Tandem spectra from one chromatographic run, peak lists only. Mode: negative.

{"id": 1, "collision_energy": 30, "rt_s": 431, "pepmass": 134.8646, "mz": [116.1439,134.8647], "intensity": [1,100]}

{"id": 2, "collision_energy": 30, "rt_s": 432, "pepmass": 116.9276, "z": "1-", "mz": [59.0124,64.9116,66.0085,71.0491,73.0283,88.9893,99.9248,112.0638,116.9277], "intensity": [2,1,7,1,2,1,25,1,100]}

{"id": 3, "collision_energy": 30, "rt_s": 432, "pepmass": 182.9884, "mz": [57.9745,68.9946,94.9160,112.9847], "intensity": [7,59,4,100]}

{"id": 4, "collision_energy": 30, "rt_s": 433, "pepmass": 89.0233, "mz": [63.5231,67.3098,89.0234], "intensity": [2,2,100]}

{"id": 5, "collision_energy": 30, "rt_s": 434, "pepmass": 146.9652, "mz": [61.9871,87.9243,102.9479,118.9655], "intensity": [100,19,12,5]}

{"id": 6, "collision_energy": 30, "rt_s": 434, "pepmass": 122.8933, "mz": [58.9254,94.9805,95.0129,122.8935], "intensity": [19,20,27,100]}

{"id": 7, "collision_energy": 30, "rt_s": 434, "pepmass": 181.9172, "mz": [61.9872,68.9946,94.9159,112.9847,153.9224], "intensity": [11,57,5,100,6]}

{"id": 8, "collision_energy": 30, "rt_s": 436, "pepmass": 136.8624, "mz": [92.9189,93.0334,108.0206,108.9364,136.8620], "intensity": [70,18,7,6,100]}

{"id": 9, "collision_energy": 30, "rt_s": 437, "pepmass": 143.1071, "mz": [53.9591,79.9561,87.0184,143.1072], "intensity": [5,57,5,100]}

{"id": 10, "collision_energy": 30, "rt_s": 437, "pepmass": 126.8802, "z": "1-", "mz": [54.9822,62.0061,76.9396,86.9336,126.8802], "intensity": [6,6,6,6,100]}

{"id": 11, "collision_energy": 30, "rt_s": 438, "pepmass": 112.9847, "mz": [68.9946,112.9846], "intensity": [100,4]}

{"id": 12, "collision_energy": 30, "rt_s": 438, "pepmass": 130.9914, "mz": [61.9871], "intensity": [100]}

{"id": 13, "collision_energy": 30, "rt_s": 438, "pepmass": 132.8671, "mz": [61.9871,63.9916,68.9946,112.9847,132.8672], "intensity": [2,1,27,9,100]}

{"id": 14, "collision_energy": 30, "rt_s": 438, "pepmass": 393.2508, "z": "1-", "mz": [78.4232,92.4593,165.2734,201.7633,280.1658,313.8993], "intensity": [54,66,100,64,71,67]}

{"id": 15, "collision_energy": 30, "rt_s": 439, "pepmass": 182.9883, "mz": [57.9745,68.9946,94.9160,112.9847], "intensity": [7,60,3,100]}

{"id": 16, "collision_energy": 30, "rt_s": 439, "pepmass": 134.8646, "mz": [61.9869,66.0720,112.9862,134.8645], "intensity": [1,1,1,100]}

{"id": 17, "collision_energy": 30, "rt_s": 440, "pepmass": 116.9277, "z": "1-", "mz": [59.0126,66.0084,73.0283,90.0087,99.9249,116.9277], "intensity": [1,6,2,1,28,100]}

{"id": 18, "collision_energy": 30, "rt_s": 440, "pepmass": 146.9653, "mz": [61.9871,87.9242,102.9479,118.9653], "intensity": [100,15,11,4]}

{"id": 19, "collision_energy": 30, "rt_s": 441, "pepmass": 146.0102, "mz": [61.9872,87.9242,101.9510,102.9223,102.9478,118.9655], "intensity": [100,14,7,8,9,4]}

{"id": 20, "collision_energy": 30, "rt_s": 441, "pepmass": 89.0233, "mz": [51.1173,67.1686,74.7102,87.0075,89.0233], "intensity": [2,3,3,3,100]}

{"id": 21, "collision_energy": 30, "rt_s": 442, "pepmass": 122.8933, "mz": [61.9871,87.0842,113.0953,122.8932], "intensity": [21,17,15,100]}

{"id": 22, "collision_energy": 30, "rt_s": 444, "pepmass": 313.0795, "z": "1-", "mz": [74.9896,91.0210,146.9611], "intensity": [18,100,4]}

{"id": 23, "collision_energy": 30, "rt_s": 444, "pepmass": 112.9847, "mz": [68.9946], "intensity": [100]}

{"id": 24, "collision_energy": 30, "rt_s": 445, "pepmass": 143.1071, "mz": [63.7477,67.6627,68.4009,70.2624,76.2738,79.9562,109.5008,143.1070], "intensity": [5,5,5,5,7,62,6,100]}

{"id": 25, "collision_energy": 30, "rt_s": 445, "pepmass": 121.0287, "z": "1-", "mz": [61.9871,75.9991,93.0337,121.0288], "intensity": [5,4,9,100]}

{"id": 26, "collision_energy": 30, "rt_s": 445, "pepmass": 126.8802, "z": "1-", "mz": [55.4238,62.8785,70.0208,110.1164,120.2322,126.8805], "intensity": [5,6,4,6,7,100]}

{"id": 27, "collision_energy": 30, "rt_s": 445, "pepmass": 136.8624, "mz": [61.8949,92.9190,93.0335,108.0211,108.9359,109.0501,136.8620], "intensity": [2,45,15,11,3,3,100]}

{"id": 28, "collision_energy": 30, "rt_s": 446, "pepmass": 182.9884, "mz": [57.9745,68.9945,112.9846], "intensity": [6,58,100]}

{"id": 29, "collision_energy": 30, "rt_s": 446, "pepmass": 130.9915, "mz": [61.9872], "intensity": [100]}

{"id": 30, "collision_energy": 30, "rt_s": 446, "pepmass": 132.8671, "mz": [61.9870,63.9912,68.9945,112.9847,115.0031,132.8671], "intensity": [1,2,31,11,1,100]}

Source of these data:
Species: Homo sapiens
MS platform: Thermo Q Exactive Orbitrap
Sample: strain: 5637 bladder cancer cell line; treatment: normoxia (control); time: 24 h; method: negative mode, reversed phase; material: cultured cells; chromatography: Reversed phase; Acquity UPLC HSS T3 (150 x 2.1mm,1.8um)
Study: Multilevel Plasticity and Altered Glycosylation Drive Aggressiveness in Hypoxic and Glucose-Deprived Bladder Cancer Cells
